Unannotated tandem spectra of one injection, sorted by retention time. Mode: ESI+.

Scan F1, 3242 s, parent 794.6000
184.0141 100
185.0055 21
185.9748 6
611.5875 5
653.6116 4
735.5693 27

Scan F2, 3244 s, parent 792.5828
184.0400 100
651.6192 42
734.6567 16

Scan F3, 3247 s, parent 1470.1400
734.6775 62
735.6735 100
736.6453 57
748.6779 9
749.6754 17
750.7323 8
918.7484 6
919.7750 5
1411.1886 4

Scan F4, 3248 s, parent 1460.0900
692.7668 16
742.7830 19
758.7648 17
768.7351 100
875.1013 33
908.6285 18
951.6638 16
1114.0863 16
1336.3005 16
1442.9240 16

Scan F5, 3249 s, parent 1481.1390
734.7061 51
735.6370 84
736.6842 36
746.6768 55
747.6599 100
748.7271 65
749.7518 10
761.7285 10
762.6542 10
1423.1587 10

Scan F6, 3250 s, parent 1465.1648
731.6295 59
734.5585 73
748.6030 8
917.6438 100

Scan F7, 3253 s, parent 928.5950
264.2143 46
504.6157 34
657.6135 32
733.7205 42
860.5804 56
869.7787 88
896.6920 60
910.0782 65
910.9170 42
911.7753 100

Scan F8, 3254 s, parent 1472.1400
124.9999 5
184.0733 100
185.0770 22
186.0777 12

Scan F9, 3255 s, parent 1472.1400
734.6069 26
735.5925 74
736.6035 100
737.6089 76
738.5579 25
749.6121 10
750.6215 15
751.6116 13
920.6821 7
1413.2467 8

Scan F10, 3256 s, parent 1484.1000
734.6041 73
735.6816 38
736.6097 25
737.7441 15
747.7330 19
748.6624 40
749.6371 70
750.6240 100
764.6798 7
1425.2301 16

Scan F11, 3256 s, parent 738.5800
124.9998 8
184.0732 100
185.0769 43
186.0776 49
187.0810 12

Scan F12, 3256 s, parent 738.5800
184.0169 100
185.0124 50
186.0317 58
186.9927 15
679.5012 17

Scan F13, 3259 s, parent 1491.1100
146.9819 100
184.0734 39
551.5032 31
552.5062 24
573.4852 60
574.4882 50
697.4771 52
698.4808 44
756.5499 33
757.5552 32

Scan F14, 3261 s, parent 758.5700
184.0278 50
574.6005 10
575.5742 6
697.6254 10
698.5797 100
699.5168 57

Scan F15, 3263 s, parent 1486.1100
718.7087 21
734.7197 46
735.5839 55
736.6904 73
749.6127 23
750.6541 56
751.6560 100
752.6027 68
768.7050 24
1119.2518 46

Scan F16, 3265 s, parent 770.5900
184.0054 100
184.9801 27
185.9860 11
629.5326 6
711.5070 19
727.4652 22

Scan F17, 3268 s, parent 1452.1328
717.5873 6
718.5959 100
732.6510 12
734.6062 63
735.5865 8
748.7299 13
917.6715 11
1393.1715 7

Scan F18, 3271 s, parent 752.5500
184.0732 100
185.0766 18
186.0774 9
361.2743 18
362.2771 28
363.2804 17
387.2886 29
388.2930 44
389.2960 32
391.2793 13

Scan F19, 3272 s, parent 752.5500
183.9833 44
364.2324 57
365.2516 78
366.2820 38
388.2751 31
390.2938 72
391.2716 100
392.2789 64
693.5156 26
734.5868 91

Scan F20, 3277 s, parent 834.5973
184.0424 100
268.0155 5
355.0700 5
560.3060 8
649.5881 5
650.5908 6
773.6110 9
774.6069 38
775.6101 16
816.6160 12

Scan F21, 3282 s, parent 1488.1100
694.6603 5
734.6671 8
748.6798 6
753.8584 12
754.7464 25
756.6143 33
1028.8557 5
1120.7817 100
1121.5687 38
1129.8090 6

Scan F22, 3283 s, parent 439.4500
168.2015 12
184.0376 64
186.0061 11
224.1112 12
324.8963 17
363.3496 10
398.4918 11
408.4442 14
421.3676 63
422.2642 100

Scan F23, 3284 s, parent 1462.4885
573.5331 26
728.6022 100
742.8510 39
743.8077 19
744.4578 24
746.5032 18
756.5624 40
768.7797 55
788.7028 36
1395.2152 29

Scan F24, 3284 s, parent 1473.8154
734.6213 19
735.6210 53
736.6726 100
737.6340 96
738.6398 94
739.6837 32
750.6383 18
751.6577 23
752.6571 23
1414.4150 10

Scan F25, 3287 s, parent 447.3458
85.0812 16
99.0718 14
141.0843 69
148.9427 6
289.0348 100
307.1698 32
431.1060 4

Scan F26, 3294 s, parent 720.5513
183.9990 86
551.5188 100
579.5671 27

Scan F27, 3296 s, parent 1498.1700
124.9999 4
184.0733 100
185.0770 22
186.0777 11

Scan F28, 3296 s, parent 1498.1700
734.6567 25
735.6477 65
736.6453 95
737.6268 64
738.6487 19
760.6791 23
761.6866 65
762.6598 100
763.6595 71
764.7289 22

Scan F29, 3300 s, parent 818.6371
183.9871 26
633.6125 8
677.5687 27
758.5491 14
759.5781 26
760.6288 100
800.5405 4

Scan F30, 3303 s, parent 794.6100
184.0381 59
651.5490 6
652.6450 23
653.5875 100

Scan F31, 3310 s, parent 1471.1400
734.6375 40
735.6471 100
736.6372 99
737.5835 36
748.6525 6
749.6661 17
750.6406 14
751.6416 8
919.7051 10
1412.1139 7

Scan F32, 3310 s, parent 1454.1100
718.6442 9
719.8698 27
720.6307 77
734.5945 100
735.6573 21
736.8146 6
748.6212 9
917.5496 12
1395.3690 5

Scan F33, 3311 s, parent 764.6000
124.9999 9
184.0733 100
185.0770 36
186.0778 37
187.0811 8

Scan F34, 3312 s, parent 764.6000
184.0050 100
185.0215 44
185.9926 43
187.0102 12
623.6661 10
705.5359 14
746.5115 5

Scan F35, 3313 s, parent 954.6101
566.0945 19
612.6702 22
630.6886 30
744.7069 20
894.7352 35
895.6306 33
918.8168 20
936.7461 100
937.5957 22
945.9908 34

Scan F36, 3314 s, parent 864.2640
281.0188 13
355.0708 100
371.1111 19
429.0959 24
445.1175 23
503.1249 28
577.0441 19
814.4554 16
815.2413 90
829.2440 26

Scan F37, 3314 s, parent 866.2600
355.0791 43
356.0436 22
357.0605 31
371.1913 13
429.0336 12
431.1244 13
505.1351 19
579.1674 16
817.1082 100
831.2521 26

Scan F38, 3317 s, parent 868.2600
355.0505 23
356.0996 20
357.1003 44
358.1216 21
359.1195 12
431.1009 12
447.1103 16
818.4426 19
819.2380 100
833.3575 32

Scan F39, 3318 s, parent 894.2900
281.0797 26
355.0685 99
356.0901 43
357.0681 75
431.2068 26
447.2571 26
579.2816 26
816.0389 27
817.2183 100
831.2362 57

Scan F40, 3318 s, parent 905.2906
352.9165 47
355.0914 45
686.8412 54
760.6101 44
842.5231 48
846.3043 51
860.5924 97
865.5908 41
886.6947 100
888.0674 77

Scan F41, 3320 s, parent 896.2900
283.1176 29
355.1201 32
356.1199 44
357.0416 61
358.0616 33
431.2554 28
447.1941 32
507.2168 29
819.1019 100
833.3741 60

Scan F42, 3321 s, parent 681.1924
162.9895 11
207.0607 8
237.0150 100
311.0617 13
385.1114 10
459.1375 11

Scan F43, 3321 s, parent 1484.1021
734.6818 50
735.6667 16
748.6172 16
749.5948 52
750.6531 100
763.7640 12
764.7449 8
917.7555 16
932.7601 12
1440.2073 8

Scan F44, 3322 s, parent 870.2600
355.0043 3
356.0762 4
357.0342 9
358.0526 7
359.0217 5
449.1217 2
507.1576 2
821.1238 26
835.2318 10
870.2653 100

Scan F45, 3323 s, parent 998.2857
281.0308 13
341.0389 19
355.0978 24
371.0302 18
429.1709 49
445.2054 6
503.1121 38
519.2263 6
961.9937 10
963.2223 100

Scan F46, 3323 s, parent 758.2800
184.0361 57
574.5659 13
697.6082 8
698.5698 100
699.6495 25

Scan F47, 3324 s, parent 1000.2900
281.0945 20
355.0613 19
356.1826 20
429.0969 24
431.1530 28
503.0880 30
504.2152 27
505.1820 23
964.6667 23
965.3698 100

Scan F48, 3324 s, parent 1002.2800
283.0766 12
341.0165 16
430.1355 23
431.1495 23
432.0964 13
503.1907 11
505.2437 11
506.1913 13
966.7531 42
967.3866 100

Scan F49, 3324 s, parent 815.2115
120.9663 46
124.9997 6
145.9979 5
164.0083 35
184.0733 100
185.0768 9
487.2214 5
651.5364 12
673.5170 34
674.5219 15

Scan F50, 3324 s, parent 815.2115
183.9766 18
629.5806 16
630.5837 19
673.5441 87
674.5829 41
691.5757 8
755.5099 9
756.5863 5
771.5206 100
772.5182 50

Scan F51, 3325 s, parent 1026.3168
266.9966 10
280.9656 51
340.9833 29
355.0665 65
370.9902 43
429.0635 100
445.0896 35
503.0637 77
519.1998 9
963.2418 51

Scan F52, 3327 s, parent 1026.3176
281.0151 42
341.0489 28
355.1534 39
356.1137 41
372.4239 24
429.1540 52
431.1493 51
503.1639 54
505.0762 36
965.2037 100

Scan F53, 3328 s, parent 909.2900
282.0440 51
355.1319 64
356.1693 35
370.9735 38
649.5632 91
791.5873 43
849.5771 57
851.0514 65
890.8163 47
891.6863 100

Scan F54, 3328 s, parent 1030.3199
355.2190 66
357.1149 83
429.1960 61
431.1990 57
432.2187 59
433.2818 47
504.1819 58
505.2691 67
966.6615 100
967.4321 100

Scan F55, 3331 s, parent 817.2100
184.0370 27
478.3987 8
632.6992 16
675.6180 42
676.5916 22
756.9312 12
757.5892 100
758.5704 54
773.5605 52
774.5109 31

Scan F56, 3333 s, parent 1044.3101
524.8346 19
649.7411 20
760.7655 30
836.3906 21
840.8394 22
931.9590 21
972.7018 24
984.1646 40
1026.4752 100
1028.3033 23

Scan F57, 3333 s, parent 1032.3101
283.1894 49
343.1196 47
373.2363 53
431.1255 43
433.1663 67
504.0026 70
505.2944 47
507.1795 100
521.3011 55
969.3140 60

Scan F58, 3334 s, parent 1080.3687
547.8676 21
603.6144 51
658.4807 22
703.7159 23
814.1504 20
824.7267 18
924.2284 21
1021.0171 29
1063.9106 100
1065.0232 23

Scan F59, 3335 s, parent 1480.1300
720.4940 90
734.7231 77
735.6449 38
736.5880 19
744.6060 36
745.6396 51
746.6295 98
760.7236 100
774.6755 15
917.8125 12

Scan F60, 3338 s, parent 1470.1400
734.6425 58
735.6429 100
736.6218 57
748.6584 9
749.6180 15
750.6471 8
918.7394 6
919.7819 6
1411.1488 5

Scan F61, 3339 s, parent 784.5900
184.0215 20
600.5970 15
601.5485 8
723.7939 12
724.6294 100
725.5323 56

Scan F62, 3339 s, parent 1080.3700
497.1391 39
695.7034 34
822.0883 52
1019.9673 37
1021.6027 38
1036.8665 70
1046.3940 41
1062.0251 100
1062.9316 97
1064.0856 79

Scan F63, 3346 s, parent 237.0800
116.9682 83
134.9787 9
195.0361 100
237.0806 16

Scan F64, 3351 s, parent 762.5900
184.0449 100
185.0372 30
186.0328 12

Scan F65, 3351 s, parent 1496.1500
734.6379 52
735.6412 85
736.6464 50
749.6742 15
760.6701 49
761.6891 100
762.6713 54
774.7242 10
775.6763 18
1437.2307 12

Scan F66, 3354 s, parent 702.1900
237.0794 100
238.0800 27
239.0759 33
311.0980 4

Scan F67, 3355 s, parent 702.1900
207.0041 6
237.0325 100
238.0072 35
238.9871 43
311.0613 12
312.0554 5
313.0806 12
385.0812 4
387.0813 8
684.9637 6

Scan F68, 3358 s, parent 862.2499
184.0009 100
184.9776 14
266.9431 12
341.0913 13
355.0844 25
371.1040 49
429.1680 33
445.1366 40
519.2552 10
802.7872 12

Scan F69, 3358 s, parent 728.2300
363.3070 18
364.3021 100
365.3100 67
366.2717 13
390.3327 12
391.3671 12
586.6172 15
587.6130 35
669.5417 32
709.5959 32

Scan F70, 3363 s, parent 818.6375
184.0609 14
634.6757 11
678.7383 36
748.7589 5
760.6772 11
761.6716 100
801.7831 11

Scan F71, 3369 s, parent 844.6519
183.9478 24
562.4120 4
659.6404 83
661.7009 5
703.6967 100
784.9015 10
785.5840 17
786.7690 22
826.7939 31

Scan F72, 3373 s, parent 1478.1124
718.6821 33
734.6796 78
744.6689 100
758.7398 19
760.6357 20
774.6990 16
917.7802 15
1418.8577 9
1419.5085 20
1460.2472 14

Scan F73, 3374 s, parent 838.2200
184.0089 100
184.9915 17
357.1315 6
373.1388 9
431.1575 6
447.1615 9
449.0850 7
652.6029 21
653.6017 26
756.6407 6

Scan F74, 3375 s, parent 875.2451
184.0982 53
618.3466 17
690.8584 48
691.6444 23
692.4783 17
814.6000 31
815.6288 77
816.6646 66
856.7145 74
857.7552 100

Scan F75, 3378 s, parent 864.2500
184.0104 100
355.1165 72
371.1309 20
429.0828 32
445.1660 35
447.1699 23
503.1511 30
782.6012 80
805.6837 28
815.2601 86

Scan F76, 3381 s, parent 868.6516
184.0920 5
449.1135 5
629.6328 4
683.6238 43
755.5428 4
783.7400 9
808.8420 11
809.7729 14
810.6514 100
850.6390 18

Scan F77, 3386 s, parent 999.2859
356.0728 32
373.2611 35
429.1353 32
760.6522 37
820.6373 32
906.6553 34
943.6018 31
965.2115 66
981.8232 100
982.7892 77

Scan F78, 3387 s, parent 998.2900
355.1215 34
370.1829 46
371.1314 24
429.1176 41
445.0979 26
503.2176 32
938.7103 44
963.0302 36
979.8835 70
980.9475 100

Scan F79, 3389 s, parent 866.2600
355.0164 39
356.0438 21
357.0209 34
681.6071 34
783.6598 33
784.7142 24
806.6357 39
807.6415 34
817.0986 100
848.6404 36

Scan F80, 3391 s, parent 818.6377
184.0188 23
633.6562 33
677.6464 52
758.6835 4
759.6367 11
760.6707 100
775.6426 7
800.6636 19
801.5751 4

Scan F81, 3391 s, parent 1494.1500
733.9512 4
734.6129 92
748.6335 15
760.6313 100
774.6571 17
917.7092 6
943.7332 7
1435.1819 6

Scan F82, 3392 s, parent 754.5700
146.9818 40
184.0728 13
365.2643 19
366.2666 11
389.3052 51
390.3086 100
391.3116 83
549.4850 16
571.4688 45
695.4526 20

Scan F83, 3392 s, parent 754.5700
364.2944 79
365.2887 100
366.2792 52
389.3296 24
390.3280 47
391.3170 39
571.5251 5
613.6421 18
695.5453 30
736.6581 41

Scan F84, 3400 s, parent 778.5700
385.2963 18
386.3031 34
387.3031 21
389.3273 36
390.3173 99
392.3373 72
393.3114 100
394.3113 50
637.5944 18
760.6394 55

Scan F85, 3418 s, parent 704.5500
184.0055 13
339.2941 16
340.2845 28
341.2737 18
364.2414 67
365.2461 100
366.2498 62
391.2744 21
392.2731 13
686.5815 43

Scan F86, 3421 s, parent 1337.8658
760.7177 59
853.7178 63
954.8480 100
956.8923 69
1005.5740 52
1117.0302 69
1179.4744 57
1293.8264 89
1319.2534 60
1320.3049 87

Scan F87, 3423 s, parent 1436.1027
650.4008 58
718.8517 37
760.8777 61
851.6390 38
859.8928 52
860.8721 48
884.5111 100
916.7750 58
1418.0028 59
1419.1147 38

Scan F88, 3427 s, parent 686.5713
109.1016 4
184.0736 6
225.0442 5
266.2844 100
267.2878 98
268.2917 12
292.2991 11
293.3031 11
360.0290 5
361.0264 4

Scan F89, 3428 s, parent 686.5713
237.0190 46
266.2601 78
267.2414 81
313.1832 28
355.0695 30
371.0795 30
429.1608 66
430.0529 36
431.0947 100
668.7474 63

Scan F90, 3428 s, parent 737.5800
184.0732 100
185.0768 34
186.0776 26

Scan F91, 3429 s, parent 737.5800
184.0049 100
185.0226 42
185.9988 31
186.9904 6

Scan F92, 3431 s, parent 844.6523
184.0523 19
659.6580 100
682.7238 29
703.6637 32
784.7494 20
785.6541 22
786.7240 39
801.7286 7
808.7076 5
826.7675 47

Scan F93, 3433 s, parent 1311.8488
662.6768 27
703.4203 27
735.6506 32
788.7198 26
799.5201 31
808.6251 49
831.5383 38
936.0282 25
1108.7959 28
1294.0555 100

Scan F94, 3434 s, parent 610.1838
149.0450 17
221.0844 28
239.0950 14
281.0515 16
285.0099 29
299.0620 20
355.0700 100
400.9851 12
415.0370 10
418.9956 6

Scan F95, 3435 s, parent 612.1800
149.0449 26
221.0844 34
223.0809 15
239.0951 16
285.0098 28
287.0068 20
299.0620 17
355.0701 67
356.0708 43
357.0677 100

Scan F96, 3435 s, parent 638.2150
283.2888 33
355.0681 26
429.1205 43
518.5041 23
519.1570 100
581.1887 46
582.2638 23
619.6092 39
620.5973 50
621.2554 61

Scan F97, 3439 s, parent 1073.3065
281.0879 12
355.0623 45
356.1729 17
357.0643 14
429.0964 13
430.1858 12
503.2212 15
505.1902 11
1038.7488 31
1039.3635 100

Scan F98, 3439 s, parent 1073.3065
281.0666 12
341.0687 12
355.0669 35
356.0871 26
429.1335 19
430.0400 17
503.1574 19
504.2044 14
1037.7167 27
1038.3998 100

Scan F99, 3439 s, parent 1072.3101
281.0474 20
341.1262 13
355.1279 54
371.1759 15
429.1202 37
445.1177 12
503.1424 29
577.1901 9
1036.0033 14
1037.2469 100

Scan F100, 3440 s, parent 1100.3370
281.0820 38
341.1367 32
355.0869 100
356.1016 43
429.0894 46
430.1733 37
445.1577 21
446.1715 24
503.1248 40
504.1936 22

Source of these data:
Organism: Mus musculus
MS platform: LTQ Orbitrap Velos
Study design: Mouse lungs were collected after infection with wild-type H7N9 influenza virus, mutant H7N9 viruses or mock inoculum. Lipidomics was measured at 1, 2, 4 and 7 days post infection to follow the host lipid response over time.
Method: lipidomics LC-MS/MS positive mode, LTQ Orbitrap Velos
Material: lung
Time: 4 days
Study: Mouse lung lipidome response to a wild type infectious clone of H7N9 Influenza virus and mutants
